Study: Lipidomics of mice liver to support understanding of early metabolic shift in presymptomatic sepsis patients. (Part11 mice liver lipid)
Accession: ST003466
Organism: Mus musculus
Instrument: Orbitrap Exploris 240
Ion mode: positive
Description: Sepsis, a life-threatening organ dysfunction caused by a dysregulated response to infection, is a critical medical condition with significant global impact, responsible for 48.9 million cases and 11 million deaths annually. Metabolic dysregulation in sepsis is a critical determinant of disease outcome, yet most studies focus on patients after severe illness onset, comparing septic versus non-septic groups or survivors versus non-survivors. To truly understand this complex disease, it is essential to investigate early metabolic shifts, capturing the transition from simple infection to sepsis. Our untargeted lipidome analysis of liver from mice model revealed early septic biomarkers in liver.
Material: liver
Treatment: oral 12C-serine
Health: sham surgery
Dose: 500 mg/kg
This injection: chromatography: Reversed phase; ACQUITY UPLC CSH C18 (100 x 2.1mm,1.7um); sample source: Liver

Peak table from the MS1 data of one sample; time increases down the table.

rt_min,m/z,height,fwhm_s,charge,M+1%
4.11,505.087,2.0e6,4,1,46
4.11,707.169,1.8e6,5,1,60
4.11,723.143,1.4e6,6,1,73
4.11,577.127,1.3e6,4,1,58
4.11,489.055,8.6e5,5,1,42
4.11,606.476,7.2e5,5,1,34
4.11,312.326,5.0e5,4,-,-
4.11,637.184,3.7e5,3,-,-
4.11,297.279,2.6e5,3,-,-
4.12,685.186,1.4e6,5,1,65
4.12,612.164,6.0e5,6,-,-
4.12,746.259,6.0e5,5,1,45
4.12,716.228,4.2e5,5,-,-
4.12,708.210,3.2e5,6,-,-
4.12,684.203,3.1e5,5,-,-
4.13,445.120,1.1e6,5,1,46
4.13,360.362,4.6e5,53,-,-
4.14,503.107,2.1e6,5,1,44
4.14,623.235,7.6e5,4,-,-
4.14,599.150,7.4e5,8,-,-
4.14,763.181,6.3e5,8,-,-
4.14,209.102,5.9e5,4,-,-
4.14,579.196,5.5e5,4,1,38
4.14,600.145,5.3e5,5,1,52
4.14,601.180,5.3e5,4,-,-
4.14,613.165,4.9e5,9,-,-
4.14,652.285,4.3e5,5,-,-
4.14,602.180,4.3e5,4,-,-
4.14,610.239,4.3e5,4,-,-
4.14,597.305,3.9e5,3,-,-
4.14,536.165,3.4e5,6,-,-
4.14,223.067,2.9e5,3,-,-
4.14,368.425,2.9e5,32,-,-
4.14,258.098,2.8e5,20,-,-
4.14,556.444,2.7e5,5,-,-
4.15,371.101,2.6e6,5,1,34
4.15,638.271,1.8e6,4,1,51
4.15,299.062,1.7e6,5,1,22
4.15,617.152,1.4e6,4,1,38
4.15,203.086,1.2e6,5,-,-
4.15,597.173,8.5e5,3,-,-
4.15,281.053,4.0e5,4,-,-
4.15,223.060,3.6e5,3,-,-
4.15,227.450,3.4e5,4,-,-
4.15,611.239,3.1e5,5,-,-
4.15,419.316,2.9e5,20,-,-
4.15,625.225,2.8e5,5,-,-
4.16,503.887,1.4e6,5,2,69
4.16,656.225,1.2e6,7,1,54
4.16,650.125,3.5e5,10,1,64
4.16,617.467,2.9e5,4,-,-
4.16,526.431,2.7e5,14,-,-
4.16,622.238,2.7e5,3,-,-
4.18,822.146,2.6e6,5,1,75
4.18,633.150,7.4e5,6,1,62
4.18,850.178,5.6e5,5,-,-
4.18,649.124,5.0e5,7,-,-
4.18,878.210,3.0e5,3,1,74
4.18,759.570,2.8e5,3,-,-
4.19,642.210,3.8e6,4,1,55
4.24,852.230,1.1e6,5,1,77
4.25,730.245,2.6e6,5,1,64
4.25,685.187,1.5e6,4,1,65
4.25,758.276,1.1e6,5,1,66
4.25,723.143,8.0e5,5,1,68
4.25,707.169,8.0e5,5,1,68
4.25,505.087,6.0e5,5,1,51
4.25,745.262,4.9e5,5,-,-
4.25,746.261,3.8e5,5,-,-
4.26,521.117,2.8e5,5,1,39
4.29,538.181,1.8e6,5,1,50
4.29,223.064,2.8e5,11,-,-
4.31,598.149,7.0e5,5,1,49
4.33,300.145,4.0e5,53,-,-
4.33,817.610,2.9e5,8,-,-
4.33,809.223,2.9e5,7,1,59
4.34,788.196,9.5e5,7,-,-
4.34,698.499,4.4e5,3,1,49
4.34,576.465,3.6e5,5,1,35
4.34,926.249,3.1e5,6,1,81
4.35,728.143,1.2e6,8,-,-
4.35,670.467,9.4e5,4,1,31
4.35,726.531,7.8e5,4,1,59
4.35,864.194,3.6e5,5,1,62
4.36,822.147,3.2e6,6,1,75
4.36,850.178,9.3e5,5,1,76
4.37,714.250,1.2e6,4,1,68
4.37,429.089,5.7e5,13,1,40
4.37,878.210,2.8e5,6,1,89
4.38,783.109,3.7e6,7,1,73
4.38,804.227,2.9e6,6,1,70
4.38,729.142,8.9e5,7,1,53
4.39,727.143,2.0e6,7,-,-
4.39,767.135,1.2e6,5,1,68
4.39,852.230,1.1e6,5,1,67
4.39,789.197,7.0e5,7,-,-
4.39,776.195,5.1e5,7,1,74
4.39,795.208,4.4e5,7,-,-
4.39,482.405,2.8e5,47,-,-
4.40,818.242,1.3e6,7,1,77
